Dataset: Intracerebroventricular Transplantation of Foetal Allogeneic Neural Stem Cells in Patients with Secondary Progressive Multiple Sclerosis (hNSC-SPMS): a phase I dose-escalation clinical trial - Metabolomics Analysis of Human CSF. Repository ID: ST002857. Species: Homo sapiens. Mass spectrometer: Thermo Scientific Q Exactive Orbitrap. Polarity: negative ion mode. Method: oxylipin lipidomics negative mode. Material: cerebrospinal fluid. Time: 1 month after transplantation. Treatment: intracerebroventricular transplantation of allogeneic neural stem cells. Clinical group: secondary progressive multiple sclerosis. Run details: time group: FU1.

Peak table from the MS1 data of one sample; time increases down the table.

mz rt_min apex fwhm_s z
660.001 0.33 1.9e4 3 -
208.072 0.34 2.7e4 12 -
260.115 0.34 2.5e4 16 -
140.034 0.34 2.2e4 11 -
259.999 0.34 2.2e4 7 -
225.089 0.36 2.2e4 6 -
249.099 0.36 2.0e4 10 -
153.030 0.36 2.9e4 8 -
108.055 0.36 2.7e4 22 -
584.139 0.36 2.3e4 4 -
170.056 0.36 2.2e4 6 -
175.861 0.36 2.0e4 9 -
134.894 0.37 4.3e4 18 -
135.019 0.37 3.5e4 11 -
242.105 0.37 3.4e4 12 -
200.057 0.37 2.9e4 9 -
240.089 0.37 2.7e4 5 -
186.067 0.37 2.7e4 12 -
263.115 0.37 2.6e4 14 -
212.094 0.37 2.5e4 12 -
174.863 0.37 2.3e4 24 -
223.083 0.37 2.1e4 5 -
158.046 0.37 2.1e4 5 -
135.030 0.37 2.1e4 5 -
159.056 0.37 2.0e4 4 -
163.062 0.38 2.5e5 12 -
107.035 0.38 1.5e5 14 -
157.051 0.38 1.4e5 14 -
176.046 0.38 5.4e4 8 -
172.051 0.38 4.7e4 8 -
199.062 0.38 4.0e4 9 -
213.078 0.38 3.6e4 12 -
195.088 0.38 2.8e4 16 -
169.051 0.38 2.7e4 16 -
117.045 0.38 2.6e4 22 -
160.062 0.38 2.5e4 10 -
213.088 0.38 2.4e4 11 -
272.116 0.38 2.4e4 7 -
200.082 0.38 2.2e4 14 -
196.062 0.38 2.2e4 7 -
189.041 0.38 2.1e4 4 -
122.035 0.38 3.1e5 11 -
136.051 0.38 2.8e5 13 1
145.051 0.38 1.8e5 11 -
175.062 0.38 1.6e5 10 -
160.051 0.38 1.2e5 10 -
118.040 0.38 1.2e5 14 -
171.067 0.38 1.2e5 14 -
189.078 0.38 1.2e5 13 -
187.062 0.38 1.0e5 10 -
149.046 0.38 1.0e5 11 -
119.024 0.38 1.0e5 13 -
177.077 0.38 1.0e5 19 -
161.046 0.38 7.9e4 9 -
173.046 0.38 6.9e4 9 -
150.030 0.38 6.1e4 9 -
126.030 0.38 6.1e4 13 -
216.089 0.38 6.1e4 11 -
214.073 0.38 5.0e4 8 -
142.040 0.38 4.9e4 14 -
228.089 0.38 4.6e4 9 -
158.035 0.38 4.5e4 10 -
120.019 0.38 4.4e4 12 -
188.057 0.38 4.0e4 7 -
168.041 0.38 3.7e4 11 -
231.089 0.38 3.6e4 17 -
232.084 0.38 3.5e4 8 -
167.045 0.38 3.2e4 13 -
129.045 0.38 2.7e4 28 -
131.043 0.38 2.6e4 15 -
218.068 0.38 2.6e4 6 -
258.100 0.38 2.4e4 7 -
267.072 0.38 2.3e4 10 -
185.046 0.38 2.2e4 4 -
132.019 0.38 2.2e4 5 -
119.034 0.39 1.9e5 9 -
178.062 0.39 8.7e4 11 -
201.078 0.39 8.3e4 12 -
202.073 0.39 7.6e4 9 -
138.030 0.39 6.4e4 9 -
191.057 0.39 6.3e4 8 -
172.062 0.39 5.6e4 11 -
149.035 0.39 5.5e4 9 -
190.062 0.39 4.8e4 9 -
104.042 0.39 4.0e4 13 -
217.073 0.39 3.9e4 10 -
183.067 0.39 3.4e4 12 -
194.057 0.39 3.0e4 7 -
244.084 0.39 2.8e4 6 -
180.041 0.39 2.7e4 4 -
147.030 0.39 2.6e4 8 -
177.041 0.39 2.4e4 4 -
241.084 0.39 2.4e4 7 -
176.057 0.39 2.4e4 5 -
187.072 0.39 2.2e4 7 -
155.036 0.39 2.2e4 5 -
164.046 0.40 1.1e5 8 -
146.035 0.40 9.0e4 10 -
123.019 0.40 7.0e4 12 -
193.073 0.40 6.8e4 11 -
205.073 0.40 6.4e4 9 -
155.045 0.40 6.0e4 12 -
151.062 0.40 5.1e4 15 -
137.046 0.40 4.0e4 9 -
203.057 0.40 3.8e4 8 -
162.030 0.40 3.5e4 8 -
204.089 0.40 3.5e4 11 -
196.072 0.40 3.1e4 11 -
200.094 0.40 2.9e4 12 -
174.077 0.40 2.8e4 22 -
210.078 0.40 2.6e4 10 -
243.100 0.40 2.5e4 6 -
115.029 0.40 2.3e4 8 -
447.083 0.40 2.0e4 7 -
134.035 0.40 2.9e5 14 -
137.035 0.40 1.3e5 13 -
133.051 0.40 1.3e5 15 -
140.046 0.40 1.1e5 12 -
152.046 0.40 1.0e5 12 -
111.019 0.40 9.0e4 13 -
141.030 0.40 5.9e4 8 -
163.051 0.40 3.6e4 14 -
182.056 0.40 3.4e4 9 -
220.084 0.40 3.4e4 9 -
129.029 0.40 3.2e4 23 -
167.057 0.40 3.0e4 7 -
159.030 0.40 2.4e4 7 -
255.100 0.40 2.3e4 5 -
235.083 0.40 2.2e4 6 -
121.051 0.41 1.6e5 17 -
166.061 0.41 1.1e5 12 -
179.057 0.41 7.0e4 9 -
186.078 0.41 6.2e4 13 -
219.088 0.41 5.3e4 13 -
190.073 0.41 4.9e4 11 -
246.100 0.41 3.2e4 11 -
181.061 0.41 2.9e4 29 -
149.054 0.41 2.7e4 9 -
227.094 0.41 2.5e4 11 -
209.068 0.41 2.3e4 7 -
135.030 0.41 2.2e4 7 -
226.073 0.41 2.2e4 5 -
229.084 0.41 2.2e4 4 -
133.059 0.41 2.1e4 7 -
221.068 0.41 2.1e4 6 -
197.083 0.41 2.0e4 6 -
234.100 0.42 2.5e4 7 -
184.062 0.42 2.9e4 12 -
237.099 0.42 2.8e4 20 -
139.061 0.42 2.2e4 8 -
261.914 0.42 2.1e4 3 -
146.922 0.43 9.9e4 6 -
181.072 0.43 2.7e4 10 -
213.113 0.43 2.2e4 9 -
158.071 0.44 3.9e4 30 -
162.078 0.44 2.2e4 9 -
205.962 0.44 2.3e4 12 -
121.059 0.44 2.2e4 25 -
274.131 0.45 2.7e4 13 -
447.064 0.45 2.5e4 7 -
259.120 0.46 3.2e4 29 -
251.115 0.46 3.0e4 26 -
218.104 0.46 2.9e4 28 -
584.139 0.46 2.2e4 4 -
229.144 0.46 2.2e4 7 -
281.968 0.46 2.1e4 2 -
155.070 0.46 2.0e4 5 -
261.851 0.46 2.7e4 5 -
304.915 0.48 2.2e4 2 -
201.088 0.48 2.1e4 5 -
248.115 0.48 2.1e4 11 -
103.014 0.48 2.1e4 4 -
122.060 0.48 2.1e4 4 -
261.136 0.48 2.8e4 12 -
201.113 0.48 2.2e4 14 -
204.993 0.48 2.1e4 6 -
215.129 0.48 2.0e4 9 -
232.120 0.49 2.6e4 29 -
211.109 0.49 2.5e4 6 -
144.045 0.49 2.2e4 2 -
139.907 0.49 2.1e4 9 -
146.922 0.49 9.2e4 4 -
205.098 0.49 2.6e4 3 -
210.124 0.49 2.4e4 9 -
202.108 0.49 2.2e4 6 -
176.092 0.50 4.3e4 9 -
195.113 0.50 3.3e4 11 -
234.125 0.50 3.0e4 9 -
132.066 0.50 2.8e4 6 -
223.120 0.50 2.5e4 6 -
146.081 0.51 3.2e4 8 -
140.082 0.51 2.8e4 8 -
249.136 0.51 3.2e4 7 -
199.108 0.51 2.0e4 4 -
120.954 0.53 1.4e5 4 -
247.911 0.53 5.1e4 3 -
205.002 0.53 4.4e4 3 -
260.942 0.53 3.7e4 2 -
405.864 0.53 3.2e4 2 -
210.950 0.53 2.8e4 3 -
255.135 0.53 2.8e4 9 -
162.838 0.53 2.8e4 5 -
164.934 0.54 2.1e5 4 -
286.958 0.54 8.7e4 3 -
102.987 0.54 6.8e4 3 -
294.880 0.54 6.1e4 3 -
142.983 0.54 5.9e4 3 -
313.922 0.54 4.3e4 3 -
459.871 0.54 4.1e4 2 -
260.918 0.54 3.7e4 4 -
434.867 0.54 3.5e4 1 -
289.923 0.54 3.5e4 3 -
261.047 0.54 3.5e4 3 -
132.987 0.54 3.1e4 2 -
225.124 0.54 2.9e4 8 -
166.932 0.54 2.8e4 2 -
402.917 0.55 2.6e5 3 1
114.987 0.55 2.4e5 4 -
276.914 0.55 2.3e5 3 1
217.020 0.55 1.3e5 4 -
302.930 0.55 1.1e5 4 -
126.988 0.55 8.7e4 4 -
256.964 0.55 8.5e4 3 -
263.918 0.55 7.7e4 4 -
529.091 0.55 7.2e4 3 -
234.935 0.55 6.8e4 3 -
247.031 0.55 5.6e4 3 -
422.887 0.55 5.3e4 3 -
248.919 0.55 4.9e4 3 -
412.876 0.55 4.8e4 3 -
230.909 0.55 4.7e4 3 -
122.951 0.55 4.7e4 3 -
168.998 0.55 4.5e4 3 -
280.913 0.55 4.4e4 3 -
265.878 0.55 4.2e4 3 -
369.960 0.55 4.2e4 2 -
416.910 0.55 4.0e4 2 -
266.885 0.55 3.6e4 2 -
212.005 0.55 3.5e4 3 -
400.938 0.55 3.5e4 2 -
231.125 0.55 3.4e4 11 -
344.888 0.55 3.4e4 1 -
302.914 0.55 3.2e4 3 -
392.895 0.55 3.2e4 1 -
607.039 0.55 3.1e4 4 -
219.845 0.55 2.8e4 3 -
166.086 0.55 2.8e4 8 -
148.949 0.55 3.0e5 4 1
171.014 0.55 2.9e5 4 1
322.942 0.55 2.2e5 3 1
129.003 0.55 2.0e5 4 -
307.907 0.55 1.9e5 4 -
389.887 0.55 1.7e5 3 -
384.960 0.55 1.7e5 3 1
418.890 0.55 1.7e5 3 1
358.945 0.55 1.4e5 3 1
136.939 0.55 1.3e5 4 -
290.934 0.55 1.3e5 3 -
208.961 0.55 1.1e5 4 -
255.980 0.55 1.0e5 3 -
278.925 0.55 9.8e4 3 -
502.918 0.55 8.7e4 3 1
421.888 0.55 8.7e4 3 -
184.903 0.55 8.7e4 4 -
294.947 0.55 7.5e4 3 -
139.983 0.55 7.4e4 3 -
289.949 0.55 6.6e4 3 -
390.917 0.55 6.2e4 3 -
458.869 0.55 6.2e4 3 -
516.897 0.55 6.2e4 2 1
279.912 0.55 6.2e4 3 -
474.923 0.55 6.0e4 3 -
376.911 0.55 5.4e4 2 -
308.905 0.55 5.4e4 3 -
308.886 0.55 4.7e4 3 -
305.928 0.55 4.5e4 3 -
470.905 0.55 4.4e4 3 -
498.941 0.55 4.3e4 2 -
236.932 0.55 4.2e4 2 -
229.020 0.55 4.1e4 3 -
273.911 0.55 4.1e4 3 -
330.976 0.55 4.0e4 3 -
531.089 0.55 3.8e4 3 -
331.001 0.55 3.6e4 3 -
310.986 0.55 3.6e4 3 -
680.058 0.55 3.6e4 5 -
260.951 0.55 3.5e4 2 -
266.925 0.55 3.5e4 2 -
401.951 0.55 3.4e4 1 -
461.868 0.55 3.3e4 2 -
201.025 0.55 3.2e4 3 -
200.005 0.55 3.2e4 3 -
309.905 0.55 3.1e4 3 -
378.907 0.55 3.1e4 2 -
280.922 0.55 3.0e4 2 -
325.889 0.55 2.6e4 2 -
131.983 0.56 2.7e5 4 -
284.996 0.56 2.3e5 3 1
276.954 0.56 1.1e5 3 -
164.944 0.56 1.1e5 4 -
472.925 0.56 9.9e4 3 -
216.969 0.56 9.7e4 3 -
231.916 0.56 9.6e4 4 -
155.978 0.56 9.3e4 4 -
501.921 0.56 9.0e4 2 -
361.892 0.56 7.0e4 3 -
200.989 0.56 6.7e4 3 -
154.983 0.56 6.5e4 4 -
316.985 0.56 6.5e4 3 -
314.970 0.56 6.2e4 3 -
243.980 0.56 6.1e4 3 -
398.976 0.56 5.9e4 2 -
473.926 0.56 5.7e4 2 -
269.960 0.56 5.7e4 3 -
390.934 0.56 5.5e4 2 -
298.884 0.56 5.3e4 3 -
503.867 0.56 5.2e4 2 -
391.884 0.56 4.9e4 3 -
243.036 0.56 4.9e4 3 -
253.964 0.56 4.8e4 2 -
530.092 0.56 4.8e4 3 -
297.878 0.56 4.6e4 3 -
598.008 0.56 4.5e4 4 -
273.430 0.56 3.6e4 2 -
143.019 0.56 3.6e4 3 -
300.973 0.56 3.5e4 2 -
296.877 0.56 2.9e4 2 -
330.949 0.56 2.9e4 2 -
597.011 0.56 2.8e4 4 -
315.007 0.56 2.7e4 2 -
184.097 0.56 2.5e4 8 -
203.004 0.56 2.5e5 4 -
452.948 0.56 5.0e4 3 -
116.985 0.56 3.9e4 3 -
197.005 0.56 3.8e4 3 -
115.988 0.56 3.1e4 2 -
426.932 0.57 1.2e5 3 1
380.927 0.57 6.8e4 3 -
216.995 0.57 4.2e4 3 -
230.151 0.57 3.4e4 1 -
239.115 0.57 3.3e4 2 -
340.947 0.58 2.9e5 2 1
270.992 0.58 1.4e5 2 -
232.923 0.58 1.3e5 4 -
343.894 0.58 9.9e4 4 -
606.039 0.58 7.4e4 5 -
285.008 0.58 6.9e4 3 -
232.932 0.58 6.8e4 2 -
173.030 0.58 5.7e4 5 -
411.881 0.58 2.0e5 2 -
292.974 0.58 1.5e5 2 -
406.967 0.58 1.4e5 1 -
216.937 0.58 1.1e5 1 -
380.939 0.58 1.0e5 1 -
242.943 0.58 1.0e5 1 -
193.926 0.58 1.0e5 2 -
192.928 0.58 7.7e4 2 -
338.980 0.58 7.2e4 2 -
420.983 0.58 6.5e4 2 -
164.956 0.58 5.0e4 1 -
236.140 0.58 3.8e4 10 -
680.884 0.59 2.8e5 2 1
326.903 0.59 2.6e5 2 -
365.888 0.59 2.5e5 2 -
748.871 0.59 2.0e5 2 -
258.916 0.59 1.6e5 2 -
329.902 0.59 1.6e5 2 -
254.926 0.59 1.5e5 2 -
186.929 0.59 1.4e5 4 -
297.901 0.59 1.3e5 2 -
462.878 0.59 1.2e5 2 -
224.999 0.59 1.1e5 3 -
530.866 0.59 1.0e5 2 -
261.914 0.59 9.8e4 2 -
145.097 0.59 9.5e4 3 -
328.904 0.59 8.8e4 2 -
734.828 0.59 8.0e4 1 -
196.971 0.59 7.9e4 2 -
129.975 0.59 7.6e4 2 -
465.876 0.59 7.5e4 2 -
290.971 0.59 7.2e4 1 -
464.878 0.59 6.5e4 2 -
398.886 0.59 6.5e4 2 -
458.877 0.59 5.5e4 2 -
154.995 0.59 5.4e4 2 -
337.893 0.59 5.4e4 2 -
668.841 0.59 5.1e4 2 -
151.011 0.59 4.9e4 2 -
274.885 0.59 4.9e4 1 -
410.860 0.59 4.7e4 1 -
171.002 0.59 4.6e4 2 -
185.042 0.59 3.8e4 2 -
157.097 0.59 2.9e4 2 -
292.987 0.59 3.0e5 3 -
171.027 0.59 2.8e5 3 -
428.962 0.59 2.4e5 2 -
396.891 0.59 1.5e5 2 -
194.973 0.59 1.5e5 2 -
433.875 0.59 1.4e5 2 -
598.853 0.59 1.2e5 2 -
